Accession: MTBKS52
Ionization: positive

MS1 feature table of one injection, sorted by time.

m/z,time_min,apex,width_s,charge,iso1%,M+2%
600.550,16.21,5.2e1,14,-,-,-
637.649,16.21,4.8e1,8,-,-,-
338.338,16.21,4.7e1,14,-,-,-
498.503,16.21,4.6e1,2,-,-,-
686.661,16.21,4.3e1,14,-,-,-
413.275,16.21,3.5e1,5,-,-,-
702.692,16.21,3.5e1,5,-,-,-
504.451,16.21,2.1e1,5,-,-,-
243.884,16.21,1.7e1,5,-,-,-
560.512,16.22,6.3e1,30,-,-,-
654.628,16.22,3.9e1,5,-,-,-
601.542,16.22,3.8e1,8,-,-,-
103.957,16.22,3.0e1,25,-,-,-
514.519,16.22,2.9e1,5,-,-,-
436.370,16.22,1.9e1,9,-,-,-
469.919,16.22,1.8e1,4,-,-,-
607.595,16.23,6.7e1,4,-,-,-
184.986,16.23,5.6e1,11,-,-,-
520.482,16.23,5.4e1,11,-,-,-
647.637,16.23,5.0e1,6,-,-,-
484.484,16.23,4.6e1,10,-,-,-
640.600,16.23,4.1e1,6,-,-,-
570.587,16.23,3.8e1,5,-,-,-
535.499,16.23,3.7e1,8,-,-,-
629.578,16.23,3.5e1,7,-,-,-
587.528,16.23,3.4e1,12,-,-,-
399.314,16.23,2.6e1,6,-,-,-
468.460,16.23,2.0e1,5,-,-,-
141.951,16.23,1.4e1,4,-,-,-
617.582,16.24,6.1e1,5,-,-,-
146.983,16.24,4.4e1,4,-,-,-
523.501,16.24,4.3e1,9,-,-,-
541.547,16.24,3.9e1,4,-,-,-
515.395,16.24,1.7e1,6,-,-,-
707.474,16.24,1.5e1,6,-,-,-
102.129,16.24,1.4e1,6,-,-,-
609.604,16.24,7.0e1,8,-,-,-
537.518,16.24,4.6e1,4,-,-,-
623.613,16.24,4.6e1,6,-,-,-
265.960,16.24,4.3e1,7,-,-,-
665.668,16.24,4.0e1,6,-,-,-
643.594,16.24,3.4e1,5,-,-,-
147.933,16.24,1.2e1,4,-,-,-
265.965,16.25,4.8e1,14,-,-,-
603.567,16.25,4.4e1,4,-,-,-
625.629,16.25,3.6e1,5,-,-,-
644.615,16.26,6.5e1,14,-,-,-
621.606,16.26,6.4e1,8,-,-,-
688.670,16.26,5.7e1,7,1,50,-
498.493,16.26,5.3e1,4,-,-,-
672.646,16.26,5.1e1,5,-,-,-
539.538,16.26,4.9e1,7,-,-,-
625.642,16.26,3.9e1,5,-,-,-
698.663,16.26,3.3e1,5,-,-,-
708.733,16.26,2.3e1,6,-,-,-
642.601,16.27,5.7e1,15,-,-,-
555.569,16.27,4.5e1,4,-,-,-
615.559,16.27,3.8e1,4,-,-,-
633.150,16.27,3.3e1,3,-,-,-
313.245,16.27,2.4e1,4,-,-,-
657.609,16.27,2.1e1,4,-,-,-
601.536,16.28,3.9e1,3,-,-,-
645.603,16.28,3.8e1,7,-,-,-
145.958,16.28,2.6e1,6,-,-,-
530.468,16.28,2.4e1,3,-,-,-
567.568,16.29,6.6e1,6,-,-,-
534.497,16.29,6.5e1,3,-,-,-
547.488,16.29,3.8e1,4,-,-,-
691.681,16.29,3.8e1,7,-,-,-
111.520,16.29,2.5e1,7,-,-,-
186.143,16.29,2.1e1,5,-,-,-
401.944,16.29,1.9e1,5,-,-,-
838.824,16.29,1.5e1,5,-,-,-
674.651,16.29,6.4e1,19,-,-,-
508.491,16.29,4.9e1,4,-,-,-
670.636,16.29,4.5e1,5,-,-,-
663.466,16.29,2.6e1,4,-,-,-
509.486,16.29,2.5e1,5,-,-,-
557.571,16.29,2.3e1,6,-,-,-
516.437,16.29,2.1e1,5,-,-,-
635.623,16.30,4.7e1,5,-,-,-
566.892,16.30,2.8e1,5,-,-,-
720.714,16.30,2.4e1,4,-,-,-
145.954,16.30,2.2e1,5,-,-,-
549.517,16.31,5.0e1,9,-,-,-
563.533,16.31,4.6e1,6,-,-,-
532.490,16.31,4.2e1,11,-,-,-
143.962,16.31,4.1e1,6,-,-,-
612.649,16.31,2.4e1,5,-,-,-
567.561,16.32,6.0e1,4,-,-,-
525.516,16.32,5.0e1,12,-,-,-
628.570,16.32,4.8e1,9,-,-,-
615.567,16.32,4.2e1,5,-,-,-
639.646,16.32,4.0e1,5,-,-,-
663.648,16.32,3.6e1,5,-,-,-
653.672,16.32,3.2e1,4,-,-,-
709.717,16.32,1.9e1,4,-,-,-
607.595,16.33,6.8e1,3,-,-,-
570.493,16.33,3.1e1,9,-,-,-
486.503,16.33,2.2e1,3,-,-,-
421.322,16.33,2.1e1,8,-,-,-
485.340,16.33,2.1e1,4,-,-,-
105.955,16.33,1.7e1,8,-,-,-
611.609,16.34,5.0e1,6,-,-,-
642.581,16.34,4.3e1,3,-,-,-
407.336,16.34,3.4e1,8,-,-,-
665.683,16.34,3.0e1,6,-,-,-
507.469,16.34,2.7e1,3,-,-,-
341.269,16.34,2.4e1,4,-,-,-
530.820,16.34,1.7e1,5,-,-,-
436.385,16.34,1.4e1,4,-,-,-
587.539,16.35,3.4e1,4,-,-,-
661.644,16.35,3.2e1,6,-,-,-
474.306,16.35,2.8e1,4,-,-,-
634.874,16.35,2.2e1,4,-,-,-
593.582,16.35,7.3e1,22,-,-,-
586.537,16.35,5.0e1,29,-,-,-
631.596,16.35,4.9e1,21,-,-,-
611.622,16.35,3.5e1,6,-,-,-
533.488,16.35,2.8e1,3,-,-,-
684.623,16.35,2.7e1,7,-,-,-
671.614,16.35,2.2e1,4,-,-,-
595.596,16.36,7.1e1,15,-,-,-
534.500,16.36,6.7e1,14,-,-,-
158.964,16.36,6.7e1,15,-,-,-
630.604,16.36,6.6e1,6,-,-,-
553.556,16.36,4.7e1,4,-,-,-
570.590,16.36,4.6e1,7,-,-,-
671.629,16.36,2.8e1,11,-,-,-
504.453,16.36,2.8e1,5,-,-,-
401.937,16.36,2.2e1,8,-,-,-
724.677,16.36,2.1e1,5,-,-,-
517.424,16.36,1.8e1,5,-,-,-
489.402,16.36,1.3e1,6,-,-,-
605.884,16.36,1.2e1,5,-,-,-
638.657,16.37,6.2e1,6,-,-,-
652.667,16.37,5.9e1,11,-,-,-
506.469,16.37,5.3e1,4,-,-,-
547.495,16.37,2.8e1,4,-,-,-
497.497,16.37,2.2e1,4,-,-,-
557.463,16.37,1.8e1,5,-,-,-
493.452,16.37,1.4e1,7,-,-,-
675.659,16.38,4.0e1,12,-,-,-
881.606,16.38,3.4e1,3,-,-,-
362.924,16.38,3.4e1,6,-,-,-
698.655,16.38,3.2e1,4,-,-,-
528.550,16.38,2.9e1,6,-,-,-
557.581,16.38,2.1e1,4,-,-,-
746.773,16.38,1.5e1,6,-,-,-
142.992,16.38,1.4e1,5,-,-,-
510.503,16.39,6.4e1,11,-,-,-
551.530,16.39,5.9e1,7,-,-,-
589.534,16.39,5.3e1,5,-,-,-
147.932,16.39,1.7e1,5,-,-,-
526.417,16.39,1.5e1,6,-,-,-
579.556,16.40,6.6e1,7,-,-,-
614.562,16.40,6.1e1,17,-,-,-
265.962,16.40,5.6e1,6,-,-,-
633.620,16.40,4.6e1,5,-,-,-
672.646,16.40,4.5e1,5,-,-,-
700.670,16.40,4.4e1,12,-,-,-
443.334,16.40,3.8e1,7,-,-,-
140.994,16.40,2.9e1,14,-,-,-
470.468,16.40,2.3e1,6,-,-,-
697.656,16.40,1.7e1,3,-,-,-
647.634,16.40,5.1e1,4,-,-,-
496.491,16.40,4.6e1,8,-,-,-
649.643,16.40,4.3e1,8,-,-,-
535.503,16.40,3.6e1,4,-,-,-
129.988,16.40,2.9e1,14,-,-,-
722.726,16.40,2.2e1,8,-,-,-
217.104,16.40,1.3e1,4,-,-,-
747.738,16.40,1.2e1,5,-,-,-
621.611,16.41,5.7e1,8,-,-,-
663.667,16.41,4.0e1,5,-,-,-
441.349,16.41,3.9e1,7,-,-,-
516.465,16.41,1.8e1,4,-,-,-
719.709,16.41,1.6e1,4,-,-,-
567.565,16.42,7.1e1,4,-,-,-
158.961,16.42,6.3e1,3,-,-,-
601.538,16.42,4.9e1,10,-,-,-
661.637,16.42,4.1e1,12,-,-,-
654.617,16.42,3.8e1,4,-,-,-
682.634,16.42,3.2e1,4,-,-,-
521.480,16.42,2.7e1,5,-,-,-
760.723,16.42,2.2e1,5,-,-,-
555.566,16.44,4.5e1,15,-,-,-
569.587,16.44,4.3e1,10,-,-,-
677.676,16.44,3.9e1,14,-,-,-
793.571,16.44,3.8e1,4,-,-,-
143.958,16.44,3.2e1,10,-,-,-
149.932,16.44,1.7e1,8,-,-,-
653.651,16.45,3.3e1,3,-,-,-
517.436,16.45,1.7e1,6,-,-,-
609.610,16.46,5.7e1,12,-,-,-
498.498,16.46,5.2e1,12,-,-,-
570.581,16.46,4.5e1,11,-,-,-
535.495,16.46,3.7e1,6,-,-,-
694.711,16.46,3.7e1,4,-,-,-
518.473,16.46,3.5e1,6,-,-,-
631.582,16.46,3.5e1,6,-,-,-
341.270,16.46,2.0e1,5,-,-,-
794.564,16.46,2.0e1,3,-,-,-
421.335,16.46,1.7e1,3,-,-,-
476.421,16.46,1.4e1,3,-,-,-
619.600,16.46,5.7e1,10,-,-,-
663.652,16.46,4.0e1,3,-,-,-
691.674,16.46,2.9e1,5,-,-,-
547.488,16.46,2.8e1,4,-,-,-
717.694,16.46,1.9e1,8,-,-,-
435.346,16.46,1.9e1,3,-,-,-
672.638,16.47,5.9e1,10,-,-,-
633.610,16.47,5.4e1,9,-,-,-
642.596,16.47,4.8e1,6,-,-,-
651.654,16.47,4.2e1,4,-,-,-
749.538,16.47,3.9e1,5,-,-,-
704.705,16.47,3.9e1,18,-,-,-
523.494,16.47,3.9e1,3,-,-,-
544.474,16.47,3.1e1,6,-,-,-
527.529,16.47,2.7e1,4,-,-,-
470.472,16.47,2.0e1,4,-,-,-
662.657,16.48,7.0e1,13,-,-,-
512.512,16.48,6.2e1,14,1,39,-
635.628,16.48,5.3e1,8,-,-,-
690.686,16.48,5.2e1,16,-,-,-
583.590,16.48,5.1e1,5,-,-,-
603.555,16.48,4.8e1,8,-,-,-
561.515,16.48,3.9e1,19,-,-,-
468.437,16.48,2.0e1,4,-,-,-
111.520,16.48,1.3e1,10,-,-,-
635.616,16.49,5.9e1,14,-,-,-
600.537,16.49,4.7e1,3,-,-,-
559.492,16.49,2.9e1,5,-,-,-
720.739,16.49,2.6e1,5,-,-,-
469.923,16.49,2.1e1,4,-,-,-
695.706,16.49,2.1e1,5,-,-,-
603.569,16.50,4.4e1,6,-,-,-
506.473,16.50,3.5e1,13,-,-,-
566.883,16.50,3.1e1,9,-,-,-
691.700,16.50,2.8e1,5,-,-,-
702.866,16.50,2.3e1,12,-,-,-
667.688,16.50,2.3e1,4,-,-,-
313.244,16.50,2.2e1,7,-,-,-
658.624,16.51,6.1e1,27,-,-,-
621.604,16.51,5.7e1,4,-,-,-
617.578,16.51,5.3e1,11,-,-,-
685.440,16.51,2.6e1,5,-,-,-
689.661,16.51,2.4e1,3,-,-,-
731.703,16.51,1.4e1,5,-,-,-
557.590,16.51,1.4e1,5,-,-,-
680.695,16.51,3.9e1,2,-,-,-
492.457,16.51,2.9e1,8,-,-,-
612.160,16.51,2.8e1,5,-,-,-
401.938,16.51,2.1e1,5,-,-,-
100.509,16.51,1.7e1,8,-,-,-
357.268,16.51,1.6e1,7,-,-,-
572.512,16.52,4.4e1,6,-,-,-
482.472,16.52,3.0e1,7,-,-,-
500.513,16.52,2.9e1,9,-,-,-
625.543,16.52,2.8e1,4,-,-,-
369.295,16.52,2.0e1,2,-,-,-
486.480,16.52,1.7e1,5,-,-,-
462.844,16.52,1.6e1,4,-,-,-
476.421,16.52,1.2e1,5,-,-,-
636.637,16.53,7.4e1,5,-,-,-
638.656,16.53,6.7e1,3,-,-,-
623.630,16.53,5.2e1,6,-,-,-
546.497,16.53,5.1e1,7,-,-,-
146.981,16.53,4.6e1,39,-,-,-
561.504,16.53,4.0e1,7,-,-,-
584.615,16.53,3.3e1,6,-,-,-
514.527,16.53,2.9e1,7,-,-,-
147.934,16.53,2.5e1,10,-,-,-
400.302,16.53,1.5e1,5,-,-,-
508.484,16.54,5.4e1,15,-,-,-
338.337,16.54,4.2e1,16,-,-,-
129.990,16.54,3.2e1,23,-,-,-
487.358,16.54,2.5e1,7,-,-,-
695.692,16.54,2.0e1,3,-,-,-
105.953,16.54,1.7e1,5,-,-,-
435.352,16.54,1.4e1,5,-,-,-
502.433,16.54,1.2e1,4,-,-,-
574.529,16.55,6.1e1,9,-,-,-
658.613,16.55,6.0e1,6,-,-,-
678.679,16.55,5.8e1,13,-,-,-
647.633,16.55,4.3e1,6,-,-,-
324.327,16.55,4.2e1,4,-,-,-
520.483,16.55,4.1e1,5,-,-,-
670.613,16.55,4.1e1,5,-,-,-
542.559,16.55,3.3e1,5,-,-,-
639.668,16.55,2.5e1,5,-,-,-
530.469,16.55,2.4e1,6,-,-,-
493.453,16.55,2.1e1,7,-,-,-
197.979,16.55,1.4e1,4,-,-,-
713.670,16.55,1.2e1,4,-,-,-
602.556,16.56,7.1e1,6,-,-,-
551.529,16.56,6.3e1,12,-,-,-
581.580,16.56,5.7e1,12,-,-,-
512.514,16.56,5.4e1,11,-,-,-
539.532,16.56,4.5e1,9,-,-,-
661.490,16.56,4.4e1,4,-,-,-
624.187,16.56,3.3e1,3,1,61,-
627.556,16.56,2.6e1,4,-,-,-
170.096,16.56,1.8e1,5,-,-,-
756.721,16.56,1.7e1,3,-,-,-
139.985,16.56,1.5e1,5,-,-,-
607.593,16.57,6.6e1,12,-,-,-
692.684,16.57,5.0e1,5,-,-,-
484.486,16.57,3.0e1,9,-,-,-
676.672,16.57,6.8e1,17,1,54,-
566.885,16.57,3.6e1,6,-,-,-
730.711,16.57,2.5e1,6,-,-,-
413.273,16.58,4.6e1,8,-,-,-
547.483,16.58,3.4e1,9,-,-,-
149.933,16.58,2.9e1,4,-,-,-
703.675,16.58,1.7e1,4,-,-,-
569.463,16.58,1.7e1,5,-,-,-
652.657,16.59,5.8e1,11,-,-,-
565.546,16.59,5.3e1,8,-,-,-
647.619,16.59,4.2e1,10,-,-,-
355.283,16.59,2.9e1,5,-,-,-
509.487,16.59,2.6e1,3,-,-,-
543.445,16.59,1.8e1,6,-,-,-
186.148,16.59,1.6e1,5,-,-,-
495.466,16.59,1.4e1,5,-,-,-
649.632,16.60,5.8e1,5,-,-,-
567.564,16.60,5.8e1,10,-,-,-
598.841,16.60,1.4e1,4,-,-,-
449.361,16.60,1.2e1,4,-,-,-
147.938,16.60,1.2e1,5,-,-,-
548.506,16.61,7.0e1,7,-,-,-
605.585,16.61,5.5e1,4,-,-,-
586.519,16.61,4.8e1,5,-,-,-
561.514,16.61,4.7e1,7,-,-,-
401.941,16.61,2.3e1,4,-,-,-
486.496,16.61,1.7e1,4,-,-,-
616.572,16.62,7.1e1,10,-,-,-
498.901,16.62,4.5e1,10,-,-,-
702.694,16.62,4.2e1,16,-,-,-
535.497,16.62,3.8e1,11,-,-,-
544.489,16.62,3.4e1,9,-,-,-
393.303,16.62,3.4e1,4,-,-,-
639.660,16.62,2.6e1,4,-,-,-
497.495,16.62,1.8e1,4,-,-,-
327.243,16.62,1.5e1,5,-,-,-
362.928,16.62,5.5e1,7,-,-,-
546.501,16.62,5.0e1,3,-,-,-
635.631,16.62,4.9e1,8,-,-,-
589.547,16.62,4.6e1,6,-,-,-
663.648,16.62,4.4e1,6,-,-,-
549.516,16.62,4.2e1,7,-,-,-
693.699,16.62,2.6e1,5,-,-,-
712.680,16.62,2.4e1,4,-,-,-
707.743,16.62,2.1e1,3,-,-,-
499.496,16.62,1.7e1,3,-,-,-
611.625,16.63,3.4e1,9,-,-,-
640.569,16.63,3.1e1,6,-,-,-
526.527,16.64,6.4e1,4,-,-,-
609.608,16.64,6.2e1,7,-,-,-
619.605,16.64,4.6e1,5,-,-,-
680.685,16.64,4.1e1,9,-,-,-
537.507,16.64,4.0e1,6,-,-,-
443.334,16.64,3.9e1,14,-,-,-
675.654,16.64,3.7e1,11,-,-,-
353.300,16.64,3.5e1,3,-,-,-
341.262,16.64,2.8e1,5,-,-,-
730.722,16.64,2.5e1,4,-,-,-
710.660,16.64,2.0e1,7,-,-,-
487.369,16.65,4.2e1,5,-,-,-
482.466,16.65,3.3e1,6,-,-,-
542.566,16.65,3.2e1,5,-,-,-
691.704,16.65,2.9e1,4,-,-,-
540.551,16.66,6.0e1,8,-,-,-
570.580,16.66,4.3e1,5,-,-,-
480.444,16.66,2.6e1,7,-,-,-
565.539,16.67,4.9e1,4,-,-,-
704.699,16.67,4.1e1,13,-,-,-
679.694,16.67,2.5e1,4,-,-,-
143.957,16.67,1.4e1,3,-,-,-
644.602,16.68,6.6e1,14,-,-,-
619.594,16.68,5.1e1,5,-,-,-
714.679,16.68,3.3e1,5,-,-,-
661.646,16.68,3.2e1,3,-,-,-
724.664,16.68,2.0e1,5,-,-,-
430.250,16.68,1.5e1,5,-,-,-
686.648,16.68,4.3e1,13,-,-,-
615.547,16.68,3.9e1,8,-,-,-
544.480,16.68,3.5e1,5,-,-,-
666.807,16.68,2.3e1,6,-,-,-
703.687,16.68,2.1e1,4,-,-,-
136.022,16.68,1.9e1,3,-,-,-
595.587,16.69,5.9e1,4,-,-,-
575.522,16.69,5.2e1,6,-,-,-
621.616,16.70,7.2e1,13,-,-,-
593.581,16.70,6.7e1,4,-,-,-
484.491,16.70,3.0e1,4,-,-,-
628.571,16.71,5.4e1,15,-,-,-
521.473,16.71,2.6e1,4,-,-,-
514.539,16.71,2.4e1,11,-,-,-
449.369,16.71,1.8e1,7,-,-,-
